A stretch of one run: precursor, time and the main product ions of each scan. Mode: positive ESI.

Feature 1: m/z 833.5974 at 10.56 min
m/z  rel_int (%)
115.0770  22
117.0911  43
157.1063  26
157.1220  20
175.1344  36
184.0746  100
186.1246  18
233.1770  21
313.1987  16
389.2517  35
447.2937  54
505.3358  31
506.3386  14
563.3823  52
621.4214  51
622.4236  15
679.4655  32
680.4664  15
737.5063  33
738.5109  16
795.5472  24
830.0640  23

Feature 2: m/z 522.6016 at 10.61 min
m/z  rel_int (%)
270.3179  4
520.5859  16
522.6003  100

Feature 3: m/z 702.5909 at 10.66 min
m/z  rel_int (%)
184.0732  50
185.0414  4
185.0692  3
203.0526  4
256.2646  13
257.2709  4
266.2888  9
284.2967  30
285.3001  13
302.3083  9
339.2890  4
365.1091  25
366.1087  6
504.5132  8
522.5280  100
523.5308  36
524.5358  5
540.5399  37
541.5394  17
542.5424  3

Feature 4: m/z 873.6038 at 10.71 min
m/z  rel_int (%)
99.0799  2
117.0904  3
157.1039  3
175.1344  2
184.0742  2
186.1252  2
188.0932  2
220.0419  2
244.1671  2
365.1056  3
447.2994  3
505.3371  5
563.3808  4
575.5075  36
576.5082  7
621.4221  4
622.4261  2
679.4587  4
737.5067  3
794.5272  2
795.5433  3
873.6049  100

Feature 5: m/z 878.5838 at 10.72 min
m/z  rel_int (%)
188.0934  6
220.0377  6
263.2393  3
286.0683  3
304.0820  4
365.1095  3
575.5067  100
576.5098  41
577.5101  11
794.5372  5
795.5383  3
860.5735  3
874.1084  3
874.6079  41
875.1107  33
875.6118  11
876.1165  4
878.5765  3

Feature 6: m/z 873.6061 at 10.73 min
m/z  rel_int (%)
117.0908  3
157.1201  1
175.1366  1
184.0757  3
186.1246  3
220.0381  2
233.1758  1
365.1075  3
389.2524  2
447.2964  3
505.3386  3
563.3793  3
575.5061  29
576.5083  4
621.4207  4
622.4257  2
679.4631  3
737.5049  3
738.5112  1
794.5333  2
795.5421  3
873.6050  100

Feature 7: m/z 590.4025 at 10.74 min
m/z  rel_int (%)
313.1956  3
365.1028  5
389.2510  1
409.2668  2
438.2887  4
447.2930  4
496.3348  2
505.3346  3
563.3774  4
587.5568  3
590.4011  100

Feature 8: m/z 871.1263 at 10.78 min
m/z  rel_int (%)
99.0797  34
117.0912  79
157.1068  31
157.1217  35
175.1372  45
184.0707  55
186.1258  48
233.1767  55
365.1104  77
389.2498  48
447.2938  76
505.3400  76
506.3443  40
563.3775  93
564.3871  38
621.4193  76
679.4586  100
680.4690  34
737.5085  84
738.5117  42
795.5486  49
853.5892  34

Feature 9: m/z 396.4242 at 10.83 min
m/z  rel_int (%)
172.1702  2
200.2027  10
201.2055  1
228.2346  4
256.2657  3
394.4100  1
396.4223  100

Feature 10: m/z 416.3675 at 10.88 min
m/z  rel_int (%)
122.0681  3
123.0837  4
135.0815  3
150.0688  24
151.0756  100
152.0811  15
164.0846  5
177.0920  5
191.1078  21
192.1123  5
413.4846  3
416.3659  25

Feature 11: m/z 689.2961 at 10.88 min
m/z  rel_int (%)
95.0857  3
133.0909  3
184.0747  5
243.1601  10
265.1437  7
383.3185  4
405.3017  4
411.3508  6
433.3426  4
521.3829  100
522.3894  28
523.3947  5
547.4058  6
555.3818  4
686.2021  5
686.4445  5
686.8004  4
687.1169  4
687.4632  10

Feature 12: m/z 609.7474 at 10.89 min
m/z  rel_int (%)
236.2393  5
264.2788  3
282.2841  4
331.2112  2
339.2886  5
380.2520  3
438.2890  3
447.2895  4
505.3377  2
563.3837  4
606.4763  4
607.4825  4
609.7492  100

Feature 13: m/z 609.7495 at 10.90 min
m/z  rel_int (%)
109.0992  2
117.0929  2
236.2417  4
264.2712  2
339.2937  2
380.2527  2
389.2549  3
409.2648  3
447.3003  4
448.3038  2
467.3080  4
505.3399  3
563.3823  4
606.4811  2
607.3872  2
607.4915  4
609.7495  100

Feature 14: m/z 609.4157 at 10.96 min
m/z  rel_int (%)
157.1045  1
175.1357  1
186.1259  1
236.2403  3
313.2746  1
371.2425  1
379.7389  1
380.2488  1
389.2531  4
409.2692  2
429.2801  1
438.2908  2
447.2936  3
448.3040  2
467.2980  1
505.3368  3
525.8522  1
545.3617  1
563.3781  2
564.3733  1
607.4936  1
609.4135  100

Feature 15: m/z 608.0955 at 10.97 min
m/z  rel_int (%)
175.1362  35
186.1235  47
236.2375  40
313.1979  42
351.2216  43
365.1082  27
389.2520  100
400.2598  34
409.2712  57
438.2957  56
438.7955  29
447.2970  93
467.3045  36
496.3340  46
496.8319  33
497.3359  31
505.3380  58
506.3517  30
525.3516  26
563.3856  70
605.4247  35
605.4847  61

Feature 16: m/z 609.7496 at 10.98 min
m/z  rel_int (%)
117.0922  1
157.1012  1
236.2358  1
313.2015  1
313.2777  1
331.2032  1
342.2231  2
380.2487  2
389.2535  3
390.2574  1
438.2881  1
438.7930  1
447.2971  4
467.3088  3
496.3289  1
496.8282  1
505.3340  2
554.3718  1
563.3839  3
564.3788  1
607.4916  1
609.7485  100

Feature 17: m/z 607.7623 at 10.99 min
m/z  rel_int (%)
117.0911  43
233.1747  25
313.2011  38
313.2810  25
331.2090  44
351.2263  24
380.2479  67
389.2550  48
390.2527  32
408.2569  26
409.2693  41
438.2867  28
438.7892  29
447.2946  70
467.3088  24
505.3358  100
525.3570  24
554.3837  26
563.3805  41
564.3820  30
605.4211  36
605.4835  37

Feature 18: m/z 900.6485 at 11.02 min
m/z  rel_int (%)
99.0808  31
117.0937  31
157.1070  22
175.1376  21
186.1266  25
215.1517  18
233.1743  16
326.0620  33
365.1066  32
389.2540  35
447.2939  33
505.3356  34
563.3730  39
601.5261  100
602.5213  35
621.4210  31
677.4449  18
679.4622  25
737.4985  32
795.5529  18
796.5629  16
853.5889  17

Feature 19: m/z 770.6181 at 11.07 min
m/z  rel_int (%)
184.0745  43
203.1814  10
233.2311  8
245.2309  11
250.2546  14
262.2553  100
263.2577  19
280.2663  17
341.3050  21
342.3117  9
560.5447  7
561.5486  8
572.5436  30
573.5468  21
574.5634  7
590.5623  17
591.5538  11
627.5408  88
628.5444  56
629.5477  12
752.6038  13
768.5654  7

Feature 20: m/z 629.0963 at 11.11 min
m/z  rel_int (%)
313.2013  1
331.2088  1
355.2867  2
365.1107  2
389.2588  4
409.2670  2
438.2841  2
467.3079  2
505.3417  3
525.8582  2
563.3848  2
621.4199  1
629.0958  100

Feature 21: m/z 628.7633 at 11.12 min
m/z  rel_int (%)
117.0911  2
175.1353  2
313.1998  2
327.2586  2
331.2115  2
342.2288  1
355.2831  1
371.2486  2
380.2544  3
389.2516  4
409.2708  2
409.7684  1
438.2887  2
438.7910  1
447.2982  3
467.3105  3
496.3316  1
505.3369  3
563.3805  3
621.4276  2
622.4363  1
628.7608  100

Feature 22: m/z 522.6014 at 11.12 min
m/z  rel_int (%)
270.3167  1
271.3227  1
520.5801  12
522.6011  100

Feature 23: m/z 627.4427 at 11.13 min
m/z  rel_int (%)
117.0907  18
233.1711  14
313.2041  19
327.2554  23
351.2281  19
365.1101  12
389.2554  24
390.2615  12
409.2697  26
438.2957  12
438.7892  12
447.2957  41
496.3329  21
496.8379  18
505.3387  32
542.0085  11
563.3779  18
621.4254  25
622.4274  13
624.0387  100
625.0311  26
625.4038  12

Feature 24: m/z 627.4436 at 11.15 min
m/z  rel_int (%)
117.0919  25
175.1353  24
313.2025  24
327.2530  23
331.2119  24
355.2872  27
371.2414  29
381.3076  28
382.3087  21
389.2505  22
409.7733  29
438.2923  40
438.7979  23
447.3002  53
467.3143  20
496.3330  21
505.3376  54
521.4672  29
563.3766  36
621.4178  47
624.0338  100
625.0403  24

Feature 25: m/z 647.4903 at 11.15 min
m/z  rel_int (%)
265.1791  4
293.2105  12
295.2268  6
321.2390  9
322.2458  4
327.2581  7
355.2882  10
365.1096  7
381.2985  5
383.3168  5
409.3274  3
411.3483  4
419.2795  5
421.2870  3
447.3115  4
531.3982  4
533.4201  3
540.4714  3
559.4373  6
561.4508  6
645.4631  4
647.4904  100

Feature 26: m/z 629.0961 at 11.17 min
m/z  rel_int (%)
157.1016  1
175.1326  2
355.2837  1
380.2482  2
381.3009  1
389.2545  3
409.2657  2
409.7723  1
438.2883  3
438.7900  1
447.2947  3
467.3124  3
467.8126  1
496.3375  1
496.8307  1
505.3388  2
521.4617  1
525.3555  1
563.3790  2
621.4255  3
622.4293  1
629.0976  100

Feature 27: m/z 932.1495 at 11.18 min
m/z  rel_int (%)
117.0916  3
157.1192  1
175.1346  2
186.1260  4
331.2130  1
389.2558  2
447.2981  3
505.3379  3
563.3781  3
621.4239  3
622.4266  1
625.5236  1
679.4634  3
680.4762  1
737.5010  3
738.5035  2
795.5472  2
853.5876  2
911.6379  1
929.6750  2
930.6274  1
932.1502  100

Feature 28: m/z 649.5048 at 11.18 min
m/z  rel_int (%)
264.2689  2
293.2120  15
295.2218  3
321.2422  6
322.2478  2
365.1139  3
383.3173  3
419.2785  6
420.2760  3
447.2988  2
449.3334  5
531.4048  3
537.4583  3
559.4329  10
560.4413  4
561.4540  3
628.7576  3
629.0997  4
629.4315  3
647.4894  100
647.7586  2
649.5037  74

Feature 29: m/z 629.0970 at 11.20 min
m/z  rel_int (%)
117.0907  2
157.1024  1
175.1345  1
186.1258  1
331.2105  1
342.2213  1
380.2504  1
389.2527  3
409.2681  3
409.7685  1
438.2899  2
447.2972  4
448.2984  1
467.3104  2
496.3291  2
505.3358  3
525.3593  1
563.3800  2
564.3787  1
603.4076  1
621.4182  3
629.0977  100

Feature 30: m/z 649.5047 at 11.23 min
m/z  rel_int (%)
183.1730  2
211.1310  5
293.2084  4
321.2432  2
355.2893  4
427.3425  3
439.3832  3
447.3228  3
449.3268  10
450.3208  3
461.3661  3
539.4748  3
559.4327  4
561.4473  4
587.4637  3
608.4198  6
609.4266  4
628.7603  5
629.0971  5
629.4293  4
647.4899  40
649.5051  100

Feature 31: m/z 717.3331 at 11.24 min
m/z  rel_int (%)
127.1102  3
184.0785  3
321.2067  3
355.2991  3
377.2674  4
405.2991  5
411.3398  6
433.3273  6
549.3022  3
549.4158  100
550.4189  36
551.4178  5
573.4891  11
649.5062  6
714.5121  3
715.5189  4

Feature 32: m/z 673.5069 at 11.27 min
m/z  rel_int (%)
184.0815  4
319.2227  15
320.2349  7
321.2443  5
353.2710  7
355.2869  7
445.3004  9
549.4185  8
585.4496  8
586.4550  4
671.4895  5
673.5051  100

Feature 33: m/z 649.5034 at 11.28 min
m/z  rel_int (%)
211.1358  7
237.1440  6
265.1806  6
355.2870  7
409.3354  3
411.3499  4
427.3477  11
439.3773  6
449.3297  15
559.4406  4
629.0909  5
647.4344  18
647.4883  51
647.7784  4
649.5056  100

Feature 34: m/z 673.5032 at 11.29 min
m/z  rel_int (%)
184.0737  5
265.1724  5
319.2256  8
321.2418  6
355.2812  12
445.2871  9
447.3092  6
549.4159  12
563.4659  5
585.4406  5
673.5017  100

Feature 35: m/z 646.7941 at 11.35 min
m/z  rel_int (%)
175.1347  41
183.1750  48
209.1183  38
380.2484  30
389.2520  57
409.2662  43
409.3330  72
410.3398  50
427.3340  29
438.2914  57
439.3809  100
440.3903  43
447.3073  63
449.3178  90
461.3643  29
467.3123  43
505.3408  46
525.3630  30
563.3800  39
575.4289  95
576.4416  31
621.4221  49

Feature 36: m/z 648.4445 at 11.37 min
m/z  rel_int (%)
117.0911  1
186.1279  1
209.1169  3
351.2315  1
371.2392  1
380.2485  2
389.2549  3
409.2687  2
409.7689  1
425.3257  1
438.2907  3
438.7910  1
447.3027  7
448.3080  2
449.3275  1
467.3088  2
467.8150  1
496.3282  1
505.3346  2
563.3904  2
621.4208  2
648.4445  100

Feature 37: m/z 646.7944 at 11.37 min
m/z  rel_int (%)
117.0908  29
123.1186  23
209.1181  88
293.2095  26
351.2281  35
371.2411  46
380.2466  25
389.2570  37
409.2650  26
438.2918  52
438.7894  34
447.3041  100
448.3075  30
467.3147  62
496.8292  24
505.3345  43
506.3439  25
563.3737  47
575.4304  42
576.4333  28
621.4245  66
622.4315  23

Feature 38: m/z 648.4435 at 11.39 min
m/z  rel_int (%)
117.0914  2
183.0990  2
351.2257  2
371.2461  1
380.2433  2
389.2554  2
399.3106  2
409.2686  3
421.2960  5
438.2882  2
447.2990  4
449.3262  3
467.3147  2
467.4121  2
467.8144  1
489.3912  2
496.3296  2
505.3412  3
525.3549  2
563.3850  3
621.4199  2
648.4439  100

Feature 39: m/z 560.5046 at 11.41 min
m/z  rel_int (%)
559.3978  5
559.4988  3
560.5061  100

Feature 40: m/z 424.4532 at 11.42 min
m/z  rel_int (%)
200.2035  11
201.2059  1
228.2312  3
256.2650  6
424.4543  100

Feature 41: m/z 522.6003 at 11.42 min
m/z  rel_int (%)
252.2723  1
256.2658  1
264.2708  10
265.2719  2
270.3178  3
271.3205  1
282.2826  2
381.3388  1
506.5374  1
520.5179  2
520.5865  15
522.6007  100

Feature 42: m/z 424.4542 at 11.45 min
m/z  rel_int (%)
172.1707  9
200.2034  10
203.0581  2
365.1146  2
424.4549  100

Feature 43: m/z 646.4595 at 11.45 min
m/z  rel_int (%)
117.0916  46
186.1236  41
257.2137  47
331.2115  35
351.2269  56
371.2403  35
389.2546  65
409.2702  68
409.7735  45
438.2903  100
438.7931  36
439.3787  79
447.2972  94
449.3259  49
467.3141  64
467.8085  44
496.3352  76
496.8407  33
505.3418  73
525.3552  36
563.3824  74
621.4223  79

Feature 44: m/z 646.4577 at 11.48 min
m/z  rel_int (%)
183.1766  32
257.2129  33
265.1773  53
313.1977  34
342.2220  32
351.2278  32
380.2483  52
380.7431  35
389.2561  65
409.2709  74
409.7718  39
438.2901  62
438.7922  30
439.3828  66
447.2963  81
449.3242  40
467.3101  51
496.3304  36
505.3344  82
563.3808  100
621.4219  62
622.4221  35

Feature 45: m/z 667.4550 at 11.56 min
m/z  rel_int (%)
371.2451  3
380.2496  4
467.3090  3
563.3712  3
583.9166  3
621.4133  4
648.1199  3
648.7725  3
667.4560  100

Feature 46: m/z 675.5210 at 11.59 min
m/z  rel_int (%)
109.1006  3
211.2083  3
293.2147  10
321.2362  7
335.2574  3
355.2881  5
383.3180  5
447.3188  3
547.4718  3
559.4387  4
587.4689  3
588.4660  3
673.4384  4
673.5013  18
675.5213  100

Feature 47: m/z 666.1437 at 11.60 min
m/z  rel_int (%)
87.0450  45
117.0913  57
157.1228  64
351.2241  49
380.2500  79
380.7483  44
389.2564  84
409.2688  71
409.7749  59
438.2921  100
438.7968  55
447.2939  98
467.3126  49
496.3299  59
496.8268  52
505.3415  75
525.3532  49
563.3709  57
621.4197  57
663.4675  56
663.5146  56
664.5139  50

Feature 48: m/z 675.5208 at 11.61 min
m/z  rel_int (%)
211.2080  4
293.2090  5
295.2243  2
299.2597  2
321.2425  12
322.2449  2
355.2886  9
383.3151  2
411.3594  2
419.2823  3
447.3041  4
449.3270  3
559.4412  4
560.4373  2
561.4520  2
565.4662  2
565.5008  2
587.4677  11
588.4754  5
673.1075  2
673.5038  13
675.5222  100

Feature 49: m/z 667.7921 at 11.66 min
m/z  rel_int (%)
186.1265  1
313.2005  1
351.2275  1
380.2493  2
389.2534  1
409.2690  3
429.2845  1
438.2917  2
438.7922  2
439.2920  1
447.2923  2
467.3114  2
467.8140  1
496.3338  3
496.8296  2
505.3354  3
525.3517  2
554.3751  1
563.3809  1
621.4222  2
622.4296  1
667.7911  100

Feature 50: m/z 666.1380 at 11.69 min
m/z  rel_int (%)
117.0926  36
157.1245  30
175.1322  44
331.2130  35
351.2310  39
351.7288  33
380.2486  49
380.7540  37
389.2484  75
409.2715  88
409.7743  44
438.2881  100
438.7898  37
447.2974  74
467.3108  70
467.8158  51
496.3347  69
496.8339  42
505.3365  88
525.8542  34
563.3788  67
621.4196  80

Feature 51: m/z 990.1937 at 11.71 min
m/z  rel_int (%)
117.0918  3
157.1243  2
175.1354  2
186.1257  3
206.1410  2
215.1489  1
233.1727  1
447.2936  2
505.3410  2
563.3782  2
564.3881  2
621.4247  4
679.4687  5
737.5102  2
738.5065  1
795.5493  4
853.5969  2
854.5837  1
970.6797  1
987.7171  1
988.6631  17
990.1903  100

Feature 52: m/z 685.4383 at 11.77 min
m/z  rel_int (%)
132.1039  2
667.4520  6
667.7933  5
668.1342  2
682.1984  2
682.4615  3
682.8063  2
683.4352  5
683.5514  1
685.4407  100

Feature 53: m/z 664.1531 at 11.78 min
m/z  rel_int (%)
117.0908  43
186.1217  52
351.2244  55
380.2497  80
389.2532  85
409.2728  93
409.7708  53
438.2911  100
438.7906  59
447.2942  90
467.3135  73
467.8148  52
495.2699  80
496.3326  55
496.8300  45
505.3380  70
525.3511  43
525.8541  47
551.3308  54
554.8785  41
563.3795  81
621.4256  75

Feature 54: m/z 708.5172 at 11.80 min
m/z  rel_int (%)
365.1063  2
439.2042  9
495.2676  68
496.2700  18
497.2719  2
551.3315  86
552.3341  35
553.3451  5
577.4407  4
607.3135  4
607.3937  100
608.3980  48
609.4012  10
663.3243  2
663.4549  98
664.4608  45
665.4616  12
667.7925  2
705.5634  5
708.5126  2

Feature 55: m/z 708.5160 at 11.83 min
m/z  rel_int (%)
383.1438  3
439.2050  10
440.2104  3
495.2686  77
496.2709  19
497.2774  6
551.3314  100
552.3346  33
553.3389  8
577.4457  3
607.3940  89
608.3975  43
609.4061  7
610.4052  3
663.4565  83
664.4608  37
665.4618  7
705.5633  3
708.5161  2

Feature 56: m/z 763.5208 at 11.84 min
m/z  rel_int (%)
101.0711  100
102.0742  9
120.9668  3
145.1031  3
313.2736  5
623.5051  40
624.5110  18
625.5285  3

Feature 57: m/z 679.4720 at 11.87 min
m/z  rel_int (%)
117.0916  6
295.2315  6
313.1956  5
331.2071  4
351.2258  7
380.7511  5
383.3226  8
438.2877  7
438.7840  4
477.3423  5
495.2812  5
503.3255  5
505.3240  5
551.3535  5
607.3918  8
676.5195  24
676.7852  4
677.1278  7
677.4445  8
677.5328  100
679.4645  7

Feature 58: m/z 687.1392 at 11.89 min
m/z  rel_int (%)
99.0817  1
342.2287  1
380.2420  2
389.2523  2
409.2747  4
438.2936  2
438.7872  1
447.2979  2
467.3133  3
467.8088  2
496.3442  1
496.8309  2
505.3352  2
525.3538  1
525.8583  2
563.3780  1
563.4587  1
612.9199  1
679.4673  1
684.4429  1
685.4413  16
687.1396  100

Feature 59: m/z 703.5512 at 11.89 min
m/z  rel_int (%)
319.2334  6
321.2447  9
365.1094  4
383.3168  4
409.3368  6
445.2813  4
447.3031  4
564.4684  4
613.4784  3
615.5100  6
639.5017  4
663.4554  3
701.5336  54
701.8079  9
703.5499  100

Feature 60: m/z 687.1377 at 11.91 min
m/z  rel_int (%)
117.0944  1
157.1048  1
380.2458  2
389.2542  2
409.2688  2
438.2873  2
438.7901  1
447.2958  2
467.3145  1
467.8076  2
496.3289  2
505.3336  2
525.3530  1
525.8491  1
554.3730  1
563.3730  2
621.4224  2
671.1224  1
679.4626  2
680.4730  2
685.4359  7
687.1378  100

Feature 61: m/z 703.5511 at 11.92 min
m/z  rel_int (%)
135.0022  3
293.2138  8
319.2238  8
321.2435  3
383.3164  5
409.3319  4
445.2927  5
447.3029  6
613.4869  6
615.4949  4
686.8015  3
701.5339  71
701.8099  16
703.5521  100

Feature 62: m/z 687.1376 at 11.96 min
m/z  rel_int (%)
117.0913  1
186.1249  1
331.2122  1
351.2279  1
371.2464  1
380.2455  2
389.2554  2
409.2651  2
438.2873  3
438.7915  2
447.2928  2
467.3132  2
496.3297  2
496.8321  1
505.3354  1
525.3453  1
554.3720  1
563.3768  2
621.4187  2
679.4662  1
685.4377  3
687.1373  100

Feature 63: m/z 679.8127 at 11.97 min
m/z  rel_int (%)
117.0935  8
157.1031  8
175.1355  7
351.2305  13
380.2460  19
389.2493  14
409.2679  27
421.2983  9
438.2907  24
438.7915  12
447.2929  15
467.3094  16
467.8117  9
496.3338  10
505.3390  9
525.8602  10
554.3698  8
615.4974  13
621.4185  11
676.5281  13
677.4142  7
677.5354  100

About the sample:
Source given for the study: food metagenome
Acquired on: maXis
Extract: ethanol-water (19:1)
Material: Hummus
Method: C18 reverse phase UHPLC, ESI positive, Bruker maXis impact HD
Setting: solid material, frozen
Food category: food_source_plant
Dataset: GFOP - Food - Beverage - Data set 1
